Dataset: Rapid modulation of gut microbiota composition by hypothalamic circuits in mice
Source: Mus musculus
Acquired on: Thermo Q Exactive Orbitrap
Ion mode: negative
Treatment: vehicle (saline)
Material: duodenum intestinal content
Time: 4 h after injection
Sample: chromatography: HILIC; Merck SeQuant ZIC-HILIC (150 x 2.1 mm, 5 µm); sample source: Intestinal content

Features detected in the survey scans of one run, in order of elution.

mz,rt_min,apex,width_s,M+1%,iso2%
68.9957,15.79,4.2e5,13,-,-
253.1305,15.79,3.8e5,13,-,-
226.9665,15.79,1.4e5,45,-,-
180.9739,15.79,1.2e5,58,-,-
229.0058,15.79,8.2e4,58,-,-
294.9535,15.79,4.5e4,16,-,-
224.0416,15.79,4.0e4,90,-,-
161.8768,15.79,4.0e4,48,-,-
185.8665,15.79,3.9e4,39,-,-
129.9376,15.79,2.8e4,26,-,-
214.8804,15.84,1.8e5,54,-,-
340.1629,15.84,8.3e4,13,-,-
313.0983,15.84,7.1e4,160,-,-
107.9951,15.84,7.0e4,96,-,-
82.9466,15.84,5.3e4,74,-,-
160.0415,15.84,3.9e4,77,-,-
192.9597,15.84,3.5e4,16,-,-
295.2276,15.84,3.5e4,23,-,-
174.0997,15.84,3.0e4,29,-,-
130.0885,15.89,5.4e5,13,-,-
90.9812,15.89,4.1e5,23,-,-
129.9770,15.89,3.5e5,55,-,-
345.2145,15.89,2.1e5,13,-,-
116.0728,15.89,1.3e5,23,-,-
236.0052,15.89,6.3e4,67,-,-
216.8773,15.89,5.8e4,29,-,-
226.0652,15.89,4.9e4,32,-,-
240.9110,15.89,4.5e4,48,-,-
211.9140,15.89,3.9e4,42,-,-
121.0055,15.89,3.3e4,22,-,-
326.9033,15.89,3.1e4,16,-,-
158.0581,15.95,4.7e5,253,-,-
91.0277,15.95,4.2e5,42,-,-
235.9538,15.95,3.2e5,48,-,-
119.9482,15.95,2.1e5,48,-,-
157.9772,15.95,1.3e5,67,-,-
539.2825,15.95,1.3e5,13,-,-
208.9351,15.95,1.2e5,35,-,-
90.9908,15.95,1.2e5,29,-,-
102.9577,15.95,9.8e4,54,-,-
159.8797,15.95,7.4e4,39,-,-
90.9883,15.95,6.9e4,80,-,-
148.9712,15.95,5.6e4,39,-,-
248.9603,15.95,5.5e4,29,-,-
177.0413,15.95,5.4e4,26,-,-
310.9316,15.95,5.0e4,42,-,-
236.9536,15.95,3.6e4,35,-,-
213.9113,15.95,2.8e4,13,-,-
258.1819,16.00,4.3e5,13,-,-
68.9958,16.00,4.1e5,32,-,-
160.9771,16.00,1.3e5,54,-,-
157.0128,16.00,1.3e5,55,-,-
84.9436,16.00,4.3e4,102,-,-
90.9815,16.05,3.8e5,10,-,-
257.0713,16.05,2.5e5,13,-,-
153.0317,16.05,3.4e4,45,-,-
243.0095,16.05,3.1e4,26,-,-
255.0096,16.11,5.9e4,38,-,-
96.0100,16.11,5.8e4,122,-,-
294.9902,16.11,5.4e4,13,-,-
157.0378,16.11,3.5e4,54,-,-
309.1316,16.16,8.8e5,13,-,-
226.0696,16.16,7.8e5,16,-,-
318.1430,16.16,6.8e5,13,-,-
222.0500,16.16,4.2e5,19,-,-
91.0282,16.16,3.9e5,19,-,-
239.0401,16.16,3.1e5,19,-,-
331.1136,16.16,2.7e5,13,-,-
162.0711,16.16,2.4e5,13,-,-
340.1251,16.16,2.2e5,13,-,-
190.0396,16.16,2.1e5,16,-,-
155.0604,16.16,1.8e5,13,-,-
231.0610,16.16,1.5e5,19,-,-
229.0052,16.16,1.0e5,35,-,-
137.0368,16.16,8.3e4,22,-,-
212.0214,16.16,8.2e4,19,-,-
162.0777,16.16,8.2e4,19,-,-
118.0241,16.16,5.6e4,29,-,-
98.0255,16.16,5.3e4,96,-,-
154.9998,16.16,4.6e4,38,-,-
274.0112,16.16,4.0e4,16,-,-
73.0296,16.16,3.2e4,115,-,-
157.0518,16.16,2.5e4,22,-,-
248.0511,16.21,1.5e5,19,-,-
182.9828,16.21,1.4e5,48,-,-
154.0583,16.21,1.1e5,19,-,-
253.9870,16.21,9.9e4,22,-,-
163.0412,16.21,4.4e4,141,-,-
243.0624,16.21,4.3e4,32,-,-
274.0221,16.21,4.0e4,19,-,-
135.0519,16.21,3.8e4,29,-,-
136.0528,16.21,2.9e4,29,-,-
127.0051,16.21,2.7e4,25,-,-
127.0526,16.21,2.6e4,32,-,-
290.0370,16.27,6.5e4,19,-,-
108.0436,16.27,4.1e4,29,-,-
167.0471,16.27,3.9e4,32,-,-
128.0391,16.27,3.8e4,19,-,-
312.9288,16.27,3.7e4,42,-,-
135.0198,16.27,3.3e4,54,-,-
102.0205,16.32,1.3e5,26,-,-
182.9808,16.32,1.0e5,70,-,-
136.0357,16.32,6.2e4,219,-,-
217.9922,16.32,4.9e4,70,-,-
207.9192,16.32,4.8e4,13,-,-
453.3054,16.32,3.8e4,45,-,-
235.9539,16.37,3.3e5,16,-,-
165.0773,16.37,3.2e4,22,-,-
90.9937,16.43,9.6e4,45,-,-
139.0049,16.43,3.8e4,29,-,-
182.9230,16.43,3.5e4,48,-,-
131.0838,16.48,4.3e5,13,-,-
241.0921,16.48,3.8e5,19,-,-
533.1041,16.48,3.5e5,19,23,-
182.9980,16.48,1.2e5,26,-,-
345.2145,16.48,1.2e5,13,-,-
219.1102,16.53,5.7e5,16,-,-
183.1134,16.53,4.3e5,13,-,-
393.2214,16.53,2.6e5,13,-,-
209.0815,16.53,9.1e4,13,-,-
386.2412,16.53,6.6e4,32,-,-
276.1387,16.53,5.1e4,16,-,-
125.0257,16.53,4.0e4,61,-,-
227.0775,16.53,3.4e4,109,-,-
168.0789,16.64,8.0e4,13,-,-
138.0320,16.64,3.3e4,22,-,-
68.9958,16.69,4.0e5,35,-,-
255.1098,16.69,3.1e5,13,-,-
91.0287,16.69,2.9e5,19,-,-
272.1727,16.69,9.1e4,16,-,-
181.0377,16.69,4.1e4,55,-,-
235.9264,16.69,3.7e4,61,-,-
187.8618,16.75,6.4e5,13,-,-
162.8402,16.75,4.6e5,13,-,-
160.8431,16.75,4.6e5,13,-,-
189.8588,16.75,3.9e5,13,-,-
214.8806,16.75,2.0e5,19,-,-
164.8370,16.75,1.3e5,13,-,-
159.8798,16.75,4.9e4,13,-,-
194.0829,16.75,4.6e4,343,-,-
245.0545,16.75,3.3e4,77,-,-
225.0998,16.80,2.9e5,16,-,-
288.0946,16.80,1.3e5,13,-,-
573.2107,16.80,3.6e4,13,-,-
208.0549,16.80,2.6e4,29,-,-
568.3103,16.86,1.5e5,16,-,-
452.3016,16.86,1.2e5,302,-,-
185.0131,16.86,8.2e4,26,-,-
91.0220,16.86,5.6e4,26,-,-
451.2698,16.86,4.0e4,158,-,-
143.0723,16.86,2.6e4,26,-,-
273.0199,16.91,3.1e5,22,-,-
208.9350,16.91,1.7e5,109,-,-
172.9588,16.91,1.2e5,26,-,-
291.0283,16.91,1.2e5,13,-,-
303.0834,16.91,8.7e4,100,-,-
210.9321,16.91,6.3e4,145,-,-
192.0344,16.91,5.5e4,145,-,-
262.9893,16.91,5.5e4,13,-,-
235.9538,16.96,6.3e5,35,-,-
312.0949,16.96,4.0e5,221,-,-
182.9862,16.96,2.9e5,58,-,-
145.0993,16.96,2.6e5,19,-,-
182.9829,16.96,1.8e5,39,-,-
142.9828,16.96,7.3e4,74,-,-
281.0727,16.96,4.1e4,13,-,-
295.2279,16.96,3.3e4,29,-,-
135.0520,16.96,3.2e4,32,-,-
313.9312,17.01,5.9e4,19,-,-
182.9753,17.01,3.4e4,26,-,-
124.0416,17.01,3.2e4,26,-,-
286.9506,17.01,3.2e4,48,-,-
244.1666,17.07,1.8e5,13,-,-
237.9505,17.07,6.1e4,29,-,-
236.9535,17.07,5.2e4,71,-,-
146.9246,17.07,3.3e4,51,-,-
84.9437,17.12,4.6e4,58,-,-
255.1098,17.23,6.4e5,13,-,-
90.9815,17.23,4.0e5,42,-,-
248.9219,17.23,1.4e5,87,-,-
217.9923,17.23,7.3e4,71,-,-
136.0528,17.23,3.2e4,35,-,-
229.0053,17.34,9.0e4,71,-,-
129.0318,17.34,5.2e4,80,-,-
131.0362,17.39,7.6e5,13,-,-
173.0100,17.39,7.3e5,13,-,-
199.8057,17.39,7.1e5,16,-,-
73.0296,17.39,7.0e5,13,-,-
146.0470,17.39,6.3e5,29,-,-
130.0885,17.39,6.0e5,13,-,-
172.0989,17.39,6.0e5,13,-,-
158.8478,17.39,5.7e5,13,-,-
257.8192,17.39,5.7e5,13,-,-
71.0139,17.39,5.5e5,29,-,-
130.0521,17.39,5.0e5,13,-,-
75.0090,17.39,4.9e5,167,-,-
255.8222,17.39,4.9e5,13,-,-
375.2753,17.39,4.6e5,13,24,-
68.9958,17.39,4.4e5,39,-,-
327.2331,17.39,4.1e5,13,18,-
144.0314,17.39,3.9e5,13,-,-
116.0367,17.39,3.9e5,13,-,-
119.0362,17.39,3.8e5,13,-,-
142.9996,17.39,3.8e5,16,-,-
325.2385,17.39,3.6e5,13,-,-
154.9997,17.39,3.6e5,16,-,-
154.0157,17.39,3.5e5,13,-,-
147.0310,17.39,3.4e5,13,-,-
187.0985,17.39,3.3e5,13,-,-
129.0207,17.39,3.3e5,26,-,-
145.0518,17.39,3.2e5,13,-,-
281.2485,17.39,3.1e5,13,-,-
193.0361,17.39,3.1e5,22,-,-
99.0096,17.39,2.8e5,13,-,-
158.0833,17.39,2.7e5,13,-,-
172.0261,17.39,2.6e5,16,-,-
401.2915,17.39,2.5e5,19,-,-
218.9648,17.39,2.5e5,74,-,-
160.0626,17.39,2.5e5,16,-,-
178.0519,17.39,2.4e5,13,-,-
190.0552,17.39,2.4e5,16,-,-
144.0677,17.39,2.4e5,13,-,-
239.0775,17.39,2.3e5,13,-,-
197.0674,17.39,2.2e5,13,-,-
179.0572,17.39,2.2e5,13,-,-
151.0622,17.39,2.1e5,13,-,-
103.0048,17.39,2.1e5,16,-,-
218.1038,17.39,2.1e5,19,-,-
101.0255,17.39,2.0e5,48,-,-
423.2751,17.39,1.9e5,29,-,-
327.2541,17.39,1.9e5,19,-,-
175.0257,17.39,1.9e5,55,-,-
150.0362,17.39,1.8e5,23,-,-
160.0448,17.39,1.7e5,13,-,-
113.0006,17.39,1.7e5,13,-,-
283.2641,17.39,1.6e5,13,-,-
259.8156,17.39,1.6e5,26,-,-
120.0137,17.39,1.6e5,16,-,-
126.0321,17.39,1.5e5,71,-,-
222.0270,17.39,1.5e5,16,-,-
142.0520,17.39,1.3e5,52,-,-
255.2329,17.39,1.3e5,13,-,-
116.0729,17.39,1.2e5,32,-,-
130.9585,17.39,1.2e5,138,-,-
125.0006,17.39,1.2e5,13,-,-
74.0249,17.39,1.2e5,26,-,-
174.0417,17.39,1.2e5,29,-,-
88.0045,17.39,1.1e5,16,-,-
159.0675,17.39,1.1e5,13,-,-
210.9840,17.39,1.1e5,135,-,-
137.0368,17.39,1.1e5,55,-,-
236.0051,17.39,1.0e5,26,-,-
295.2277,17.39,1.0e5,13,-,-
514.2832,17.39,9.9e4,26,-,-
152.9971,17.39,9.0e4,23,-,-
220.9628,17.39,8.9e4,16,-,-
88.9886,17.39,8.9e4,19,-,-
181.0727,17.39,8.8e4,13,-,-
163.0412,17.39,8.7e4,13,-,-
349.2384,17.39,8.5e4,23,-,-
143.0361,17.39,8.2e4,26,-,-
134.0506,17.39,7.7e4,19,-,-
155.8753,17.39,7.7e4,10,-,-
107.9951,17.39,7.5e4,39,-,-
114.0208,17.39,7.5e4,103,-,-
96.0099,17.39,7.5e4,100,-,-
301.2383,17.39,7.2e4,19,-,-
221.9032,17.39,6.9e4,45,-,-
126.0210,17.39,6.8e4,327,-,-
144.0466,17.39,6.7e4,45,-,-
170.9452,17.39,6.6e4,77,-,-
226.9967,17.39,6.6e4,26,-,-
248.0778,17.39,6.5e4,39,-,-
297.2435,17.39,6.4e4,42,-,-
156.0676,17.39,6.3e4,29,-,-
315.1789,17.39,5.5e4,13,-,-
162.0571,17.39,5.0e4,154,-,-
84.0097,17.39,5.0e4,29,-,-
62.9853,17.39,4.9e4,58,-,-
127.0050,17.39,4.6e4,45,-,-
208.0548,17.39,4.5e4,26,-,-
217.1198,17.39,4.1e4,19,-,-
168.0441,17.39,4.1e4,71,-,-
165.0761,17.39,4.0e4,26,-,-
271.2275,17.39,3.7e4,74,-,-
159.0615,17.39,3.6e4,26,-,-
447.2747,17.39,3.5e4,19,-,-
162.8951,17.39,3.2e4,26,-,-
244.9857,17.39,3.1e4,48,-,-
91.0273,17.44,3.9e5,32,-,-
151.0272,17.44,3.3e5,106,10,-
182.9810,17.44,1.0e5,77,-,-
125.0368,17.44,6.2e4,80,-,-
183.8492,17.44,5.8e4,61,-,-
128.8793,17.44,4.6e4,29,-,-
92.0106,17.50,9.2e4,26,-,-
226.0651,17.50,5.4e4,84,-,-
129.9375,17.50,3.8e4,39,-,-
185.0939,17.50,3.4e4,32,-,-
143.0724,17.50,3.0e4,35,-,-
94.0121,17.55,6.3e4,267,-,-
313.2385,17.55,4.6e4,61,-,-
145.9509,17.55,4.1e4,93,-,-
311.2225,17.55,3.7e4,22,-,-
197.8085,17.60,4.2e5,16,-,-
282.1205,17.60,1.3e5,13,-,-
154.9998,17.60,1.1e5,10,-,-
159.9730,17.60,9.2e4,197,-,-
91.9908,17.60,7.1e4,32,-,-
157.0377,17.60,5.1e4,48,-,-
188.0571,17.60,4.5e4,16,-,-
160.0415,17.60,4.2e4,87,-,-
139.0049,17.60,3.6e4,151,-,-
268.1047,17.66,1.5e5,22,-,-
237.9504,17.66,5.7e4,55,-,-
163.8740,17.66,5.1e4,61,-,-
170.8343,17.66,3.0e4,39,-,-
211.0842,17.71,1.8e5,19,-,-
90.9810,17.82,4.1e5,58,-,-
241.0944,17.82,1.8e5,22,-,-
82.9466,17.82,7.7e4,61,-,-
181.0377,17.82,4.1e4,84,-,-
243.0622,17.82,3.1e4,48,-,-
153.0316,17.82,2.9e4,71,-,-
92.9286,17.87,6.7e4,80,-,-
244.1415,17.93,1.2e5,13,-,-
164.9580,17.93,8.2e4,100,-,-
164.9485,17.93,5.7e4,39,-,-
329.1831,17.93,4.1e4,16,-,-
182.9977,17.98,1.3e5,71,-,-
342.1411,17.98,6.4e4,19,-,-
191.9294,17.98,3.4e4,13,-,-
91.0271,18.03,3.7e5,19,-,-
437.2905,18.03,3.4e4,19,-,-
274.1517,18.09,2.7e5,16,-,-
90.9803,18.09,2.2e5,29,-,-
121.0307,18.09,1.9e5,691,-,-
317.1833,18.09,3.8e4,19,-,-
172.9422,18.09,3.2e4,48,-,-
162.8949,18.09,3.0e4,29,-,-
347.1937,18.14,1.9e5,13,-,-
182.9975,18.14,1.0e5,87,-,-
286.9506,18.14,2.6e4,19,-,-
68.9957,18.19,4.0e5,26,-,-
103.0410,18.19,1.5e5,527,-,-
303.1672,18.19,1.2e5,13,-,-
453.2855,18.19,8.5e4,180,-,-
84.9437,18.19,5.4e4,203,-,-
289.0676,18.19,5.3e4,164,-,-
248.8868,18.19,4.0e4,23,-,-
128.9343,18.25,8.1e5,521,-,-
91.0157,18.25,1.4e5,19,-,-
107.9951,18.25,5.6e4,45,-,-
187.0985,18.25,4.8e4,52,-,-
124.0415,18.25,4.6e4,125,-,-
204.9250,18.25,3.9e4,16,-,-
220.9624,18.25,3.5e4,26,-,-
280.2359,18.25,3.4e4,32,-,-
216.1358,18.30,3.1e5,16,-,-
137.0255,18.30,9.2e4,45,-,-
232.1304,18.35,2.9e4,42,-,-
125.0257,18.41,3.4e4,68,-,-
246.1459,18.46,5.4e5,13,-,-
91.0274,18.51,3.9e5,39,-,-
255.8218,18.51,2.8e5,19,-,-
257.8192,18.51,2.4e5,19,-,-
235.9262,18.51,2.3e5,13,-,-
127.0526,18.51,3.9e4,39,-,-
68.9958,18.57,3.6e5,23,-,-
202.1205,18.57,1.1e5,13,-,-
194.1041,18.57,6.0e4,215,-,-
90.9814,18.62,3.9e5,32,-,-
260.1362,18.62,2.6e5,13,-,-
160.0415,18.62,2.5e4,48,-,-
229.0061,18.68,7.8e4,287,-,-
403.3067,18.78,7.1e4,183,-,-
182.8975,18.78,4.0e4,142,-,-
74.0249,18.78,3.2e4,23,-,-
182.9977,18.84,1.1e5,55,-,-
146.9731,18.84,6.6e4,238,-,-
260.9157,18.84,4.7e4,45,-,-
401.2917,18.84,4.1e4,65,-,-
62.9853,18.84,3.9e4,136,-,-
159.9874,18.84,3.9e4,107,-,-
88.9886,18.84,3.6e4,23,-,-
316.9481,18.84,2.9e4,26,-,-
90.9805,18.89,3.5e5,13,-,-
228.9991,18.89,1.6e5,16,-,-
224.0415,18.89,4.3e4,126,-,-
138.8614,18.89,3.9e4,97,-,-
232.1304,18.95,2.6e5,13,-,-
73.0296,18.95,3.4e4,74,-,-
172.9421,18.95,3.4e4,48,-,-
142.9763,18.95,2.7e4,32,-,-
157.8844,18.95,2.7e4,45,-,-
248.8871,19.00,4.8e4,48,-,-
136.0526,19.00,2.7e4,32,-,-
115.0413,19.05,8.2e4,605,-,-
154.9293,19.05,4.1e4,100,-,-
181.9386,19.16,6.6e4,74,-,-
